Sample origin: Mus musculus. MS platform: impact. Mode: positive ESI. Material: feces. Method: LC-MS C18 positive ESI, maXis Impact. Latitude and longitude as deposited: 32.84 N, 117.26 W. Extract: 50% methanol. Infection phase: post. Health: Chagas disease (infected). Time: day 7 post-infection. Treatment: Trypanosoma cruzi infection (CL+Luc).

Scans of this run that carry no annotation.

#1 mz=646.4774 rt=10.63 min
strong (>30%): 117.096 175.138 380.249 389.253 409.269 409.773 438.291 447.294 467.311 496.330 505.337 563.377 621.419 643.435 643.772 644.105
medium (5-30%): 87.050 115.079 157.126 186.128 233.178 313.200 331.212 371.243 467.812 506.336 525.351 622.424

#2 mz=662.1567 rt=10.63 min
strong (>30%): 117.096 175.137 313.201 373.242 375.239 380.250 389.252 402.262 409.269 431.282 433.278 438.290 447.294 460.303 467.311 489.321 491.321 505.336 518.345 549.363 563.376 607.405 621.419
medium (5-30%): 99.086 157.126 233.178 431.786 496.332

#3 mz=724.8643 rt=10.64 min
strong (>30%): 87.050 99.086 115.080 117.096 157.127 175.137 233.179 389.254 391.232 410.262 438.289 439.284 447.294 449.276 468.301 497.322 505.337 563.375 621.420 679.460 681.439 721.488
medium (5-30%): 409.268 491.323 507.318 565.358 623.400 721.822

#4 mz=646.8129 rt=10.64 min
strong (>30%): 117.096 175.137 233.178 313.202 380.250 389.254 409.271 438.292 447.295 467.311 496.332 505.336 563.378 621.419 622.424 643.773
medium (5-30%): 115.080 157.127 186.128 331.212 351.227 438.792 448.299 467.818 496.834 506.339 525.351 564.382

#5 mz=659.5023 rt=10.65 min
strong (>30%): 99.086 117.096 157.126 175.137 186.128 233.179 373.241 375.238 380.248 389.252 402.263 409.270 409.773 431.284 433.279 438.291 447.295 460.305 467.313 489.324 491.322 496.332 505.336 518.346 549.361 563.379 607.404 621.421

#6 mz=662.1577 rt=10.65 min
strong (>30%): 117.096 157.126 175.137 233.179 313.202 331.212 371.245 373.240 375.238 380.249 389.253 402.262 409.271 431.283 433.280 438.291 447.295 460.302 460.804 467.312 489.323 491.322 505.335 547.364 549.361 563.377 607.405 621.419

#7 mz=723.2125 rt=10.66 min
strong (>30%): 99.086 117.096 157.126 175.138 233.179 381.240 389.253 409.269 410.260 438.289 439.284 447.295 449.275 467.311 468.301 497.325 505.336 526.343 555.365 563.378 565.358 621.423 623.401 679.458 681.443 720.816 721.149 721.487

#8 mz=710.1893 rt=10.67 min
strong (>30%): 99.086 115.081 117.096 157.127 175.137 233.178 389.252 405.248 409.270 417.267 447.296 463.290 475.309 504.332 505.336 521.333 563.380 579.373 621.419 637.416 679.463 695.455
medium (5-30%): 87.050 133.092 419.265 433.281 446.289 707.479

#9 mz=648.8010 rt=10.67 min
strong (>30%): 117.095 175.137 313.202 351.228 380.251 389.254 409.270 409.772 438.292 438.793 447.296 448.300 467.313 467.814 496.332 505.338 525.355 563.379 621.419
medium (5-30%): 157.108 186.128 233.179 331.213 371.244 506.340 554.375 564.383 622.423

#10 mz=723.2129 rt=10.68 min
strong (>30%): 99.087 117.096 157.127 175.137 233.179 380.249 381.240 389.253 391.231 409.271 410.259 438.289 439.280 447.297 449.276 467.308 468.304 496.331 497.325 505.338 526.347 563.378 621.418 679.463 681.444 720.815 721.153 721.488

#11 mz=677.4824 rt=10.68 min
strong (>30%): 99.086 115.080 117.096 157.127 175.137 313.204 380.251 389.253 395.255 409.268 419.268 424.276 433.280 447.293 453.301 467.312 477.304 482.315 505.330 563.375 593.392 621.425 651.430 665.444
medium (5-30%): 233.178 438.289 460.304 491.319

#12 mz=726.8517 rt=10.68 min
strong (>30%): 99.086 117.096 175.137 177.118 186.128 380.249 381.241 389.253 391.232 409.271 410.262 438.291 439.284 439.782 447.294 467.314 468.303 496.331 497.325 497.825 505.334 526.342 555.363 563.380 621.421 623.400 679.461 681.445

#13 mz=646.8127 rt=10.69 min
strong (>30%): 117.096 175.137 380.250 389.253 409.271 438.291 447.295 467.311 496.333 505.336 563.379 621.421
medium (5-30%): 157.126 186.128 233.178 313.201 331.212 351.227 371.245 409.773 438.792 448.299 467.815 496.834 506.341 525.353 564.383 622.422

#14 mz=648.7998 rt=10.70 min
strong (>30%): 117.096 175.137 313.202 371.243 380.249 389.254 409.271 438.291 438.792 447.296 467.312 467.814 496.333 505.337 525.354 563.379 621.419
medium (5-30%): 186.129 233.179 331.211 351.228 380.751 448.298 496.834 506.339 554.375 564.378 622.423

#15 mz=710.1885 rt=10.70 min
strong (>30%): 99.085 115.081 117.096 157.127 175.137 186.128 233.178 388.247 389.254 405.249 409.269 417.267 438.289 446.288 447.294 463.290 467.314 475.308 504.332 505.336 521.332 533.346 563.379 579.374 621.420 637.414 679.462 695.458

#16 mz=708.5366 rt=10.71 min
strong (>30%): 99.086 115.080 117.096 133.090 157.127 175.137 233.178 380.248 388.246 389.254 405.248 409.271 417.267 438.291 446.287 447.294 463.289 475.309 504.329 505.336 521.333 533.351 563.378 579.372 621.421 637.413 679.463 695.455

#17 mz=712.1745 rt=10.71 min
strong (>30%): 115.080 117.096 157.127 175.137 186.128 380.246 388.247 389.253 405.248 409.270 417.266 438.292 446.288 447.295 463.290 467.312 475.307 504.330 505.334 521.334 533.352 562.370 563.377 579.371 621.420 637.415 679.462 695.455

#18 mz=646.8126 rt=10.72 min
strong (>30%): 117.095 175.137 380.249 389.252 409.269 438.290 447.294 467.310 496.331 505.335 563.377 621.418 622.424
medium (5-30%): 157.108 186.127 233.178 313.201 331.211 351.227 371.243 409.771 438.793 448.297 467.811 496.834 506.339 525.353 564.381

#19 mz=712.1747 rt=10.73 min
strong (>30%): 99.085 117.095 157.126 175.137 313.200 380.247 388.246 389.253 405.247 409.268 417.266 438.291 446.287 447.294 463.289 467.311 475.308 496.331 504.329 505.334 533.349 562.370 563.375 579.371 621.417 637.413 679.460 695.454

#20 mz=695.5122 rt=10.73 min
strong (>30%): 117.096 157.126 175.137 233.177 361.223 389.252 395.254 409.269 419.262 438.290 447.293 453.294 467.309 477.305 482.312 505.335 535.347 563.377 593.386 621.419 651.427 679.464
medium (5-30%): 87.049 115.080 424.273 496.331 511.338 692.470

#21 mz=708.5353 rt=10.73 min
strong (>30%): 99.085 117.095 157.127 175.137 233.178 380.248 389.254 405.248 409.268 417.266 438.292 446.289 447.293 463.290 467.312 475.308 496.330 504.331 505.335 521.330 533.350 563.375 621.418 637.413 679.458 695.456 706.471 706.810

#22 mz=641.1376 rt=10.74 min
strong (>30%): 117.096 175.137 233.178 380.248 389.252 409.270 438.290 447.294 467.311 496.331 505.334 563.376 621.418
medium (5-30%): 87.049 99.086 108.091 115.079 157.108 157.125 186.128 313.201 331.213 371.245 438.792 448.298 506.340 525.353 564.378

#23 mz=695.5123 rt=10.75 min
strong (>30%): 99.086 115.080 117.095 157.126 175.137 186.128 233.178 361.222 389.252 395.254 409.270 419.264 424.275 438.290 447.296 453.294 467.311 477.305 482.317 496.331 505.336 511.337 535.345 563.377 593.387 621.417 651.430 679.460

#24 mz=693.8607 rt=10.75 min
strong (>30%): 99.086 117.095 157.126 175.137 233.178 361.222 380.248 389.251 395.252 409.269 419.262 424.273 438.289 447.295 453.295 467.309 477.305 482.317 496.334 505.335 511.337 535.346 540.360 563.377 593.390 621.420 651.429 679.458

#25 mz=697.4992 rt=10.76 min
strong (>30%): 99.085 117.096 175.136 186.128 366.232 380.249 389.252 395.254 409.269 419.263 424.275 438.289 447.294 453.294 467.312 477.305 482.314 482.817 496.330 505.335 511.339 535.345 540.358 563.378 593.387 621.419 651.428 679.460

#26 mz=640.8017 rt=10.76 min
strong (>30%): 99.086 117.095 157.126 175.137 233.178 380.248 389.252 409.269 438.290 447.294 467.311 505.335 563.376 621.418
medium (5-30%): 87.049 115.080 157.108 186.127 313.201 331.209 371.245 438.790 448.301 496.332 506.340 525.352 564.379 622.422

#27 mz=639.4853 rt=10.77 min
strong (>30%): 115.080 117.095 157.126 175.136 186.127 233.178 331.215 380.250 389.253 409.270 409.770 438.290 447.294 467.311 496.330 505.337 563.375 621.420
medium (5-30%): 99.086 108.091 313.202 351.229 380.750 438.795 467.813 496.832 506.337 525.351

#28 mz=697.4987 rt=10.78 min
strong (>30%): 99.086 117.096 175.137 233.180 361.223 380.250 389.254 395.254 409.269 419.264 424.276 438.290 447.296 453.296 453.798 467.313 477.305 482.318 496.331 505.337 511.339 535.347 540.359 563.378 593.390 621.420 651.432 679.462

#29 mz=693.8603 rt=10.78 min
strong (>30%): 99.086 117.096 157.127 175.137 233.178 361.222 366.233 380.250 389.255 395.254 409.270 419.264 424.276 438.293 447.295 453.296 467.311 477.307 482.317 505.336 511.337 535.346 540.360 563.378 593.389 621.419 651.431 679.463

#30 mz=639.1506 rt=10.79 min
strong (>30%): 117.096 175.137 233.179 351.230 380.249 389.253 409.270 409.770 438.293 438.795 447.295 467.312 467.813 496.332 505.335 563.379 621.420
medium (5-30%): 87.049 99.086 108.091 157.126 186.127 313.204 331.211 371.241 496.835 506.340 622.427

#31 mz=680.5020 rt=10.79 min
strong (>30%): 117.096 175.136 233.179 389.255 402.262 409.269 433.279 447.295 460.304 467.312 491.323 505.339 549.364 563.377 607.404 621.420 665.449 677.461 677.712 677.798 677.960 678.218 678.459 678.706 678.956
medium (5-30%): 157.127 375.239 489.323

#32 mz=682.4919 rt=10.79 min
strong (>30%): 99.086 115.082 117.097 157.126 175.138 233.180 373.239 375.239 380.249 389.254 402.260 409.270 431.282 433.281 438.292 447.296 460.304 489.325 491.324 496.332 505.336 549.362 563.378 607.407 621.421 665.449 679.463 680.467

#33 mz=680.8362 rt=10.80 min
strong (>30%): 99.085 117.096 157.126 175.136 375.238 389.254 402.260 409.268 431.279 433.279 447.295 460.302 467.311 489.323 491.319 505.336 549.358 563.379 607.400 621.418 665.445 677.461 677.709 677.792 677.960 678.210 678.456 678.706

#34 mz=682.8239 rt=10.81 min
strong (>30%): 99.085 117.095 175.138 371.243 373.241 375.237 380.247 389.252 402.260 409.271 431.282 433.278 438.290 447.294 460.304 460.804 467.309 489.327 491.322 496.330 505.336 518.344 549.362 563.375 607.402 621.418 665.446 679.459

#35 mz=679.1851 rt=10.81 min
strong (>30%): 115.080 117.096 157.126 175.138 233.178 373.241 375.238 380.249 389.255 402.262 409.269 431.283 433.279 438.289 447.295 460.303 467.312 489.325 491.321 496.333 505.338 547.367 549.362 563.380 607.402 621.421 665.446 677.457

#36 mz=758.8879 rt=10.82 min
strong (>30%): 99.085 115.081 117.095 133.090 157.127 175.136 186.128 233.178 389.252 432.275 438.291 447.297 505.335 548.360 563.381 621.421 679.462 723.488 725.470 737.502 755.176 755.508 755.842
medium (5-30%): 87.049 433.280 467.311 475.310 491.319

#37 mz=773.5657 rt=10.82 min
strong (>30%): 99.086 117.096 157.126 175.137 233.178 389.253 447.294 505.336 563.377 621.419 679.463 737.501 769.852 770.184
medium (5-30%): 87.050 186.129 396.245 409.268 438.291 467.310 483.306 496.334 512.326 595.364 653.408 711.447 769.499 770.516

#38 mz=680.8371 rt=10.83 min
strong (>30%): 115.080 117.095 157.127 175.137 233.178 375.237 380.248 389.252 402.261 409.268 431.281 433.279 438.288 447.293 460.303 467.312 489.322 491.319 505.335 549.363 563.377 607.405 621.417 665.445 677.454 677.710 677.959 678.211

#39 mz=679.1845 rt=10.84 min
strong (>30%): 115.080 117.095 175.137 186.128 233.177 351.227 375.237 389.253 402.261 409.266 431.282 431.783 433.280 438.289 447.294 460.303 467.311 489.321 491.317 496.329 505.335 518.343 549.362 563.375 607.401 621.418 665.445 677.459

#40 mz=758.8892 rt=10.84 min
strong (>30%): 87.049 99.085 117.096 157.127 175.137 233.177 389.253 409.267 447.291 505.335 519.335 548.358 563.375 621.420 679.462 737.504 755.506
medium (5-30%): 115.079 133.091 380.246 403.251 435.255 461.293 490.312 496.329 667.425 725.467 755.844

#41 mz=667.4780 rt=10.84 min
strong (>30%): 117.096 157.126 175.136 233.178 351.227 371.240 380.248 389.251 409.270 438.289 438.792 447.293 467.311 496.331 505.334 554.375 563.375 621.418 648.111 648.443
medium (5-30%): 115.080 186.126 313.201 331.209 380.750 467.813 525.351 622.421

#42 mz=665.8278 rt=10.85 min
strong (>30%): 117.095 157.127 175.136 186.126 233.176 351.228 380.248 389.251 409.270 438.290 438.790 447.293 467.308 467.813 496.331 496.832 505.334 525.349 563.375 621.417 662.783 663.117 663.455
medium (5-30%): 115.080 331.212 448.296 564.384 622.422

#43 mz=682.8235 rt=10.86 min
strong (>30%): 117.095 175.137 373.241 375.238 380.250 389.253 402.261 409.270 431.282 433.278 438.291 438.794 447.295 460.302 467.311 489.324 489.827 491.321 496.333 505.337 518.345 549.363 563.379 607.404 621.420 665.446 679.464 680.466

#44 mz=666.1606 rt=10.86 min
strong (>30%): 115.079 117.096 175.137 186.129 233.177 313.203 371.244 380.249 389.254 409.270 409.772 438.292 438.794 447.294 467.312 496.334 505.338 525.354 563.377 621.420 662.787 663.120 663.455
medium (5-30%): 157.107 157.126 351.226 380.751 564.380

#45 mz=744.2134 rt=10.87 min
strong (>30%): 99.085 115.080 117.096 157.127 175.136 233.179 389.254 447.294 449.273 468.303 497.325 505.335 563.381 621.420 679.465 695.456 737.507 739.478 740.491 740.837 741.169
medium (5-30%): 410.261 438.292 467.311 526.345 584.389 623.398 681.438

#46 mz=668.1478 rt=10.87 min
strong (>30%): 117.096 175.138 186.128 233.178 313.202 351.229 380.248 389.254 409.269 409.772 438.291 438.793 447.297 467.313 467.814 496.333 505.338 525.353 563.377 621.420 666.454
medium (5-30%): 99.085 331.214 380.751 448.297 496.837 506.340 622.422

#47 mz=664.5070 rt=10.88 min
strong (>30%): 117.096 175.137 313.203 351.228 380.251 389.254 409.270 438.290 447.296 467.312 496.333 496.834 505.337 525.353 563.376 621.420 662.784
medium (5-30%): 115.080 157.126 186.129 233.178 331.211 371.243 409.770 438.793 467.814 554.375 622.422

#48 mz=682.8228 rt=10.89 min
strong (>30%): 117.096 175.138 373.241 375.239 380.251 389.254 402.264 409.271 431.284 431.785 433.280 438.290 447.296 460.304 460.807 467.312 489.325 491.321 496.334 505.337 518.346 549.364 563.380 607.405 621.420 665.445 679.462 680.468

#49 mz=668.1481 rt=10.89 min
strong (>30%): 117.096 175.137 186.128 351.228 380.249 389.254 409.271 438.292 438.792 447.296 467.312 467.814 496.333 505.337 525.354 554.377 563.379 621.420 622.426
medium (5-30%): 233.179 313.202 331.212 371.244 409.773 496.834 525.855 564.382 666.452

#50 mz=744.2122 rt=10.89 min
strong (>30%): 99.085 115.080 117.096 157.127 175.137 186.128 233.178 389.254 391.233 409.270 439.283 447.297 449.274 467.310 468.304 497.323 504.332 505.338 526.344 563.379 621.421 623.402 679.459 681.445 737.502 739.490 740.497 740.833

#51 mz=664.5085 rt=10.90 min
strong (>30%): 117.096 175.137 186.129 233.179 380.249 389.254 409.271 438.292 438.795 447.295 467.313 467.814 496.333 505.337 525.355 563.378 621.421
medium (5-30%): 115.080 157.109 157.125 313.202 331.213 351.229 371.244 409.773 496.838 564.383 622.423
